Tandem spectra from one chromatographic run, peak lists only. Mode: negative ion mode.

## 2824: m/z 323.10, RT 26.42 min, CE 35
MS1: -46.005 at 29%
strong (>30%): 142.8558 161.0130 221.1222 230.9402 233.1526 277.0450 279.0223 305.1229
medium (5-30%): 99.1166 100.9109 139.0657 167.2159 184.9779 203.1290 225.2277 245.2103 249.2546 251.0793 252.0504 279.8305 286.0615 303.3043
weak (<5%): 235.1325

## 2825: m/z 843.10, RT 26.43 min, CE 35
strong (>30%): 545.3899 784.7307 806.4413 824.4821
medium (5-30%): 728.5486 750.4802 812.6462

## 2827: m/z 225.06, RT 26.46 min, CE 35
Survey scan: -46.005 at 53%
strong (>30%): 179.0164 181.0581
medium (5-30%): 207.0109
weak (<5%): 160.9508

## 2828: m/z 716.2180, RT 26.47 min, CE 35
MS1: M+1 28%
strong (>30%): 332.1378 374.1115
medium (5-30%): 290.3410 314.1710 457.8716 547.2971 632.2084 638.5503 656.2889 669.3351 669.9781 674.0894 679.9341 693.6073
weak (<5%): 272.2029

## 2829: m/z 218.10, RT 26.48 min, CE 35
strong (>30%): 87.9656
medium (5-30%): 146.0132

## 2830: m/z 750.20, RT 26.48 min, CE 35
strong (>30%): 615.6465 639.4476 665.6716 728.4709 731.9014
medium (5-30%): 531.6025 593.6349

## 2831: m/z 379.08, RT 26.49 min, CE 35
strong (>30%): 160.9562 295.0397 307.1243 333.0327 343.1762 361.1366
medium (5-30%): 131.1371 171.0698 179.0521 199.2407 203.0655 256.8087 280.1387 284.9576 293.1278 318.1069 335.0576 341.0355 356.2617 362.1348 369.8055

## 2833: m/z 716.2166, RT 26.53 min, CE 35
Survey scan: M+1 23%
strong (>30%): 374.1323
medium (5-30%): 272.1339 290.1091 314.1626 332.1923 656.3404 669.9640 678.0566
weak (<5%): 411.0537 491.9915 557.3817 605.9602 619.7742 667.6385 680.8061

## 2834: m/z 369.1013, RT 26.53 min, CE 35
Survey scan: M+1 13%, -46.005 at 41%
strong (>30%): 323.0805

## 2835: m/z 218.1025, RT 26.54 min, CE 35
strong (>30%): 87.9612
medium (5-30%): 145.9786

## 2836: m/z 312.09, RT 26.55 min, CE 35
strong (>30%): 222.0306
medium (5-30%): 207.0938 268.1006 269.1198
weak (<5%): 148.9904 172.9414 189.1259 221.0272 265.9008 270.2520 275.9615 293.8735 295.0974 297.1909

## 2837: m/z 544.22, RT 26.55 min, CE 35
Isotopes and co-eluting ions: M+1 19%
strong (>30%): 526.2679
medium (5-30%): 380.3120 514.2376
weak (<5%): 298.2300 309.3671 397.4108 398.2475 439.1147 524.2208 527.3394

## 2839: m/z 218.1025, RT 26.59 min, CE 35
strong (>30%): 87.8883
medium (5-30%): 145.9825

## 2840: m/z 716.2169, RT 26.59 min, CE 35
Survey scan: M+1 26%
strong (>30%): 332.2040 374.2119
medium (5-30%): 272.2980 314.2417 390.9706 476.4608 518.2733 551.1369 624.0728 656.4067
weak (<5%): 351.1985 389.8709 493.8809 598.5836 672.7784

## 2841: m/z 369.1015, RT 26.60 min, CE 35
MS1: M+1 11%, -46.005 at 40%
strong (>30%): 323.1797

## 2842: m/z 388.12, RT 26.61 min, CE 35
strong (>30%): 342.0454 352.0957
medium (5-30%): 160.9891 162.0349 180.0398 309.0045 379.8250
weak (<5%): 178.8781 222.8093 280.8240 314.8831 315.9391 339.7287 342.8069 358.4130

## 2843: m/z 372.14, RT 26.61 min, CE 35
strong (>30%): 312.1816
medium (5-30%): 325.9522 353.9595
weak (<5%): 269.9430 277.0832 281.8489 333.0404

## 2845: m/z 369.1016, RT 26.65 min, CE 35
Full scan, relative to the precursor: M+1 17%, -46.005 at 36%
strong (>30%): 323.1728
weak (<5%): 351.0610

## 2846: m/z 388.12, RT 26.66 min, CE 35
strong (>30%): 160.9653 341.1084 342.1169
medium (5-30%): 161.9630 179.1930 180.0341 242.1407 263.9016 281.9075
weak (<5%): 217.9783 258.9958 289.9907 293.2971 296.1591 304.3468 368.1663

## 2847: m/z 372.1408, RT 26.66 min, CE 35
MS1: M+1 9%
strong (>30%): 312.1635
medium (5-30%): 327.9842 336.1942
weak (<5%): 325.8999 327.1144

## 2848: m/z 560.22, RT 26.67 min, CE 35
strong (>30%): 218.2102 525.4652 542.3812
medium (5-30%): 495.9888 498.9015 503.5789 513.7409 518.9653 524.1359 531.2641 550.9319

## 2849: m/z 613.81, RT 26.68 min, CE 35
strong (>30%): 520.8333 525.1806 584.6457 595.3030 597.0930
medium (5-30%): 270.9750 394.2280 565.9935 567.7538 571.0678 579.1104

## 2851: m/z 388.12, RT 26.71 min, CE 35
strong (>30%): 162.0091 179.8536 341.0255 342.0249
medium (5-30%): 160.8004 162.8962 281.0748 299.8490 301.8629 342.9188 344.2598 351.9497 369.8365 371.1192
weak (<5%): 296.2223 314.1205 328.1287 357.7782 360.9073

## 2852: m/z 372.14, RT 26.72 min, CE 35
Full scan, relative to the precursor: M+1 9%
strong (>30%): 312.1232
weak (<5%): 312.9897 327.7525

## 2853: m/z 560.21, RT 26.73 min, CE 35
strong (>30%): 218.0904 514.8083
medium (5-30%): 343.2167 476.0833 500.0358 513.9949 518.5157

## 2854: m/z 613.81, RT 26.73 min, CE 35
strong (>30%): 270.1830 332.0592 522.2411 553.0637 581.7013
medium (5-30%): 271.0606 272.2037 571.3583 594.8736 596.3107 604.8477

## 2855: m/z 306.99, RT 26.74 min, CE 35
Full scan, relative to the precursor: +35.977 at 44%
strong (>30%): 271.1046
medium (5-30%): 261.1584
weak (<5%): 288.9691

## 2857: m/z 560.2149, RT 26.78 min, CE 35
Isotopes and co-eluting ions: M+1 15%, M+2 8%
strong (>30%): 218.1038
medium (5-30%): 394.9321 472.0777 476.0571 492.1470 514.9976 516.4313 524.8599 541.8974
weak (<5%): 462.1705 542.8250

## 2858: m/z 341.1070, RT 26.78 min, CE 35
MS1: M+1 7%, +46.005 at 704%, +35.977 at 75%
strong (>30%): 160.9749 178.9487 248.8770 304.9326 323.1448
medium (5-30%): 273.1278 274.8845 280.8776 283.2948 295.1069 296.9441 303.2554 324.0290 326.6648

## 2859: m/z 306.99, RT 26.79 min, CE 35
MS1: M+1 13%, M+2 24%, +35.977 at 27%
strong (>30%): 271.0762
medium (5-30%): 261.0251 288.9584
weak (<5%): 263.0808

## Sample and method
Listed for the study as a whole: food metagenome, blank sample
MS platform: LTQ-FT (Thermo Fisher Scientific)
This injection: organism: food metagenome; food: Liquid milk
Project: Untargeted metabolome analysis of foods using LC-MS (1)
